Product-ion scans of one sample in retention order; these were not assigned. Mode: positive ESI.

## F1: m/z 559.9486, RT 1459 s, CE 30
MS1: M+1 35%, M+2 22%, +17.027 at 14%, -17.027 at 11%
95.057,35 / 158.904,35 / 340.759,38 / 392.244,38 / 421.246,39 / 543.907,100

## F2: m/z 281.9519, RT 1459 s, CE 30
92.015,53 / 104.992,100 / 125.532,50 / 171.225,58 / 198.359,47

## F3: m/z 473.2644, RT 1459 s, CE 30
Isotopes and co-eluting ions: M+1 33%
59.060,100 / 86.099,22 / 184.048,21 / 315.766,19 / 366.945,19

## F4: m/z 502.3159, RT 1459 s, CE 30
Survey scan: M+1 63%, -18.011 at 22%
53.618,36 / 88.112,100 / 102.698,35 / 129.550,33 / 164.101,35 / 328.875,34

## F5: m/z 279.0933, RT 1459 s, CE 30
57.070,6 / 77.581,4 / 92.601,4 / 149.023,100 / 279.093,9

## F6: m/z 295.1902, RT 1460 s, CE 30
82.622,88 / 92.409,100 / 131.266,88 / 246.034,85 / 274.920,82

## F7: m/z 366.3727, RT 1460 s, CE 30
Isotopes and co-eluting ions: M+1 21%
56.935,47 / 88.112,53 / 107.327,46 / 366.376,100

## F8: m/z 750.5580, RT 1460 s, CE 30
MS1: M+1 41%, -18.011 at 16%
88.112,100

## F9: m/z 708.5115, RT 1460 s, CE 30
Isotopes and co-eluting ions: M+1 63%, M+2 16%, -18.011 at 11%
104.123,25 / 214.233,21 / 495.267,100 / 551.330,82 / 583.794,29 / 607.396,63 / 645.228,31 / 663.454,33

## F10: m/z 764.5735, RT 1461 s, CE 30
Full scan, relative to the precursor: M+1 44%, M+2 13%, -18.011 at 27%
102.128,100

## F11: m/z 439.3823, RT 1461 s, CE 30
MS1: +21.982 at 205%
65.046,54 / 89.060,93 / 133.086,100 / 139.986,53 / 240.152,64 / 387.695,69

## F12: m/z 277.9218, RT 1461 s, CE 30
70.249,23 / 81.196,21 / 107.967,100 / 129.128,20 / 130.646,23 / 146.154,35 / 197.343,25

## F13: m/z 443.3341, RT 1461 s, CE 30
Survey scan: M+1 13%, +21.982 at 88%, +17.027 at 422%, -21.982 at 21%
56.998,17 / 77.091,15 / 91.890,15 / 135.828,19 / 387.369,16 / 443.337,100

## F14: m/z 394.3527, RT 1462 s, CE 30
77.628,83 / 89.059,96 / 195.121,100 / 221.909,80

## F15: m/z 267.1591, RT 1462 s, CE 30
58.259,74 / 61.684,93 / 101.203,72 / 123.080,100 / 130.437,74 / 231.393,81 / 250.728,78

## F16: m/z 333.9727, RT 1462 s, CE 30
98.137,61 / 104.992,100 / 123.042,56

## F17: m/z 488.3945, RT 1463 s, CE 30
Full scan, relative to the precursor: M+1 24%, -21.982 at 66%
55.089,84 / 90.136,87 / 104.811,92 / 107.969,95 / 172.727,100 / 174.677,91 / 399.881,84

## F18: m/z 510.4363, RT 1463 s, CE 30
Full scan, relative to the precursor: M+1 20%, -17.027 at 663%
63.028,100 / 115.895,91 / 215.246,100 / 457.419,90

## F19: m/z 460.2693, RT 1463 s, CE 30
114.901,16 / 119.086,48 / 159.065,100 / 383.316,69

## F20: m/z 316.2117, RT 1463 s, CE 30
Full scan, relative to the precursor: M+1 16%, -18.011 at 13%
88.112,83 / 143.828,78 / 152.823,84 / 316.212,100

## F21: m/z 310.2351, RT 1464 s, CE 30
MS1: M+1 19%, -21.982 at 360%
78.835,33 / 310.236,100

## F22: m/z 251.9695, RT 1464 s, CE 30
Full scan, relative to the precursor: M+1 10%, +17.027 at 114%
74.897,17 / 88.967,21 / 102.127,100

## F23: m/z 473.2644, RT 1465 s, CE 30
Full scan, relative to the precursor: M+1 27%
59.060,100 / 203.065,23 / 252.133,21 / 468.382,24

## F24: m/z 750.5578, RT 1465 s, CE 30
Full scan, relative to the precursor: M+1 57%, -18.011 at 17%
88.112,100

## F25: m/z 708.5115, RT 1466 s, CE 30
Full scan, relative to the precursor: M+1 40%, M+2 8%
402.961,25 / 495.267,94 / 551.327,100 / 607.396,67 / 663.448,40

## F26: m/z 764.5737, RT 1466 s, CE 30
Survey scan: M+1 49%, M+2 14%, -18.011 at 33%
102.128,100

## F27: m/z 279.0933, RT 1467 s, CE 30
149.023,100 / 231.790,4 / 279.095,5

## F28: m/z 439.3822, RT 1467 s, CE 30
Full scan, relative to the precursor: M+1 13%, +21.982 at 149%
94.563,97 / 106.330,98 / 183.460,96 / 252.005,100

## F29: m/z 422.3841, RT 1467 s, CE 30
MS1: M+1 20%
50.161,83 / 64.701,90 / 266.505,100

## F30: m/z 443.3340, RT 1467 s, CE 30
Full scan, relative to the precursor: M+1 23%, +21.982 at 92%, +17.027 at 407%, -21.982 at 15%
50.050,24 / 52.529,20 / 109.805,22 / 443.333,100

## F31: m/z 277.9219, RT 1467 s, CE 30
51.048,18 / 62.821,17 / 65.290,18 / 107.966,100 / 185.477,18 / 191.919,19

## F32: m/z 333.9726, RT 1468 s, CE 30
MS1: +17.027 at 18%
59.931,44 / 76.557,50 / 80.437,40 / 87.161,39 / 96.532,42 / 100.799,47 / 104.992,100 / 200.755,42

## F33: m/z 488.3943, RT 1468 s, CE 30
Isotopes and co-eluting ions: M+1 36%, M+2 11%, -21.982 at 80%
71.624,100 / 73.087,86 / 74.096,87 / 81.827,89 / 219.711,94 / 292.629,77

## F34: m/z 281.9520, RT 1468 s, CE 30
51.610,68 / 66.652,61 / 70.795,57 / 104.992,100 / 108.629,59 / 162.469,67

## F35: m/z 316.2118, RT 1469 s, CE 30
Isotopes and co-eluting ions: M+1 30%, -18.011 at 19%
107.514,83 / 109.146,97 / 110.356,92 / 110.745,80 / 157.487,100 / 312.915,88

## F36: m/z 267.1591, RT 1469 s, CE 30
55.963,92 / 59.913,84 / 64.932,87 / 73.060,81 / 89.021,80 / 95.949,84 / 98.032,79 / 98.114,86 / 100.038,100 / 138.839,77 /
151.818,78 / 167.084,77 / 176.814,77 / 188.889,81 / 203.030,95 / 236.066,83 / 240.206,92 / 241.896,81

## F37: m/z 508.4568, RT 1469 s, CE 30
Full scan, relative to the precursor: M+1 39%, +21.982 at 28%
88.112,100 / 118.122,64 / 320.079,51 / 363.093,55

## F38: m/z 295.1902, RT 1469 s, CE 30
68.351,87 / 113.737,90 / 268.929,100

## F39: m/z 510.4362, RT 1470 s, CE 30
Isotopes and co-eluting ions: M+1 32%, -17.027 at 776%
80.997,100 / 91.114,84 / 97.920,81 / 110.048,87 / 218.143,92 / 225.805,79

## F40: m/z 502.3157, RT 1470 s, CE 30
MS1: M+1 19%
88.112,100 / 182.968,44 / 389.114,36 / 399.207,40 / 405.308,43 / 409.247,35

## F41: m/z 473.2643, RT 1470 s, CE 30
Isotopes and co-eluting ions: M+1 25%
59.060,100 / 62.061,17 / 98.894,14 / 117.151,12 / 134.015,16 / 175.827,15

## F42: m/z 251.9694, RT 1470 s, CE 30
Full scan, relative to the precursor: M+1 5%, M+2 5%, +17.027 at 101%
88.112,26 / 102.127,100 / 126.015,23 / 164.948,23

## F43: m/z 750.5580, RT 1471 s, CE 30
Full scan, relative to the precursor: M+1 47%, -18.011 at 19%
88.112,100

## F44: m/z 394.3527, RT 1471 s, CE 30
63.946,95 / 102.058,99 / 184.788,96 / 243.858,90 / 358.770,100

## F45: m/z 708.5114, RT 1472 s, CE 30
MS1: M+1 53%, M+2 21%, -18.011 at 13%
95.107,25 / 112.880,25 / 319.787,27 / 495.266,70 / 551.329,100 / 607.395,76 / 663.455,43

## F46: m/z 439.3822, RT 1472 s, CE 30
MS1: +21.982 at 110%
98.991,93 / 133.086,100 / 156.188,86 / 205.127,95 / 239.150,98

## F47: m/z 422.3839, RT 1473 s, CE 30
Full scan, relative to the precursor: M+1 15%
62.742,96 / 179.215,100

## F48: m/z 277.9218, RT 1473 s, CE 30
74.031,17 / 107.967,100 / 146.155,18 / 199.056,20 / 252.843,19

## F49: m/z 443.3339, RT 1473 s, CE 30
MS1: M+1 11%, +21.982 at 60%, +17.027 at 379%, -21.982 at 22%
58.682,14 / 58.782,14 / 88.583,14 / 96.274,13 / 143.349,13 / 164.334,12 / 254.443,13 / 292.808,13 / 307.013,14 / 443.335,100

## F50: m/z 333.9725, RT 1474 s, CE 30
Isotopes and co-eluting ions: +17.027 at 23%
63.077,39 / 101.933,44 / 104.992,100

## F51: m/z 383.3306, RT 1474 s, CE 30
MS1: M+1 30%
67.947,14 / 70.015,16 / 81.070,14 / 146.084,17 / 294.932,16 / 383.333,100

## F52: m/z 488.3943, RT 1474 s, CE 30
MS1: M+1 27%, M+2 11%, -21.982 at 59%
54.306,98 / 74.079,100 / 89.129,93 / 96.173,97 / 102.715,87 / 132.694,96 / 171.807,97 / 201.704,83

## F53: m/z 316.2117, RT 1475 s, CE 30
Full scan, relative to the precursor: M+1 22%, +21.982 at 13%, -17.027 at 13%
71.848,93 / 82.359,96 / 95.434,95 / 175.294,87 / 179.468,89 / 187.026,100 / 191.039,91 / 238.622,92

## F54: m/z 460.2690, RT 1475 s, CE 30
119.086,66 / 128.983,17 / 159.065,100 / 383.316,58

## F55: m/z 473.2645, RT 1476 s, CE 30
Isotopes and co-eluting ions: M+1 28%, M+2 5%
59.060,100 / 233.820,21 / 370.438,23 / 374.709,24

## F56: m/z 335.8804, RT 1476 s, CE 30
80.171,87 / 83.487,75 / 90.400,75 / 96.998,70 / 107.967,100 / 192.250,63 / 244.808,78

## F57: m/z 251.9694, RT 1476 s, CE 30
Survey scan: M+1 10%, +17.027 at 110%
56.446,20 / 64.740,21 / 67.278,20 / 93.747,28 / 101.422,22 / 102.127,100 / 103.447,24 / 137.341,21 / 155.812,19

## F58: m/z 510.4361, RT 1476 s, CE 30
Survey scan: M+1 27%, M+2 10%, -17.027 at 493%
73.559,100 / 88.008,85 / 102.510,85 / 152.567,88 / 303.290,89

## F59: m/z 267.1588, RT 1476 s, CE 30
66.879,100 / 69.215,95 / 81.735,93 / 83.357,82 / 104.813,78 / 171.572,84

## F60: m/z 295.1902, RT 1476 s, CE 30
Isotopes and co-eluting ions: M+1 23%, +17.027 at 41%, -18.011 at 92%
52.016,85 / 70.862,98 / 76.417,85 / 122.445,100 / 235.408,89

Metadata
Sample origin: Caenorhabditis elegans
Instrument: Thermo Orbitrap ID-X Tribrid
Study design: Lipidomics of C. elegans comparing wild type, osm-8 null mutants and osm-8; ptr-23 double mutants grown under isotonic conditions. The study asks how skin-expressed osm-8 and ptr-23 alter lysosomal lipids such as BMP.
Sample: material: whole worms (day 1 adults); method: positive mode lipidomics, C18; genotype: osm-8(dr170) mutant; time: day 1 adult; medium: NGM plates with OP50, 51 mM NaCl
Dataset: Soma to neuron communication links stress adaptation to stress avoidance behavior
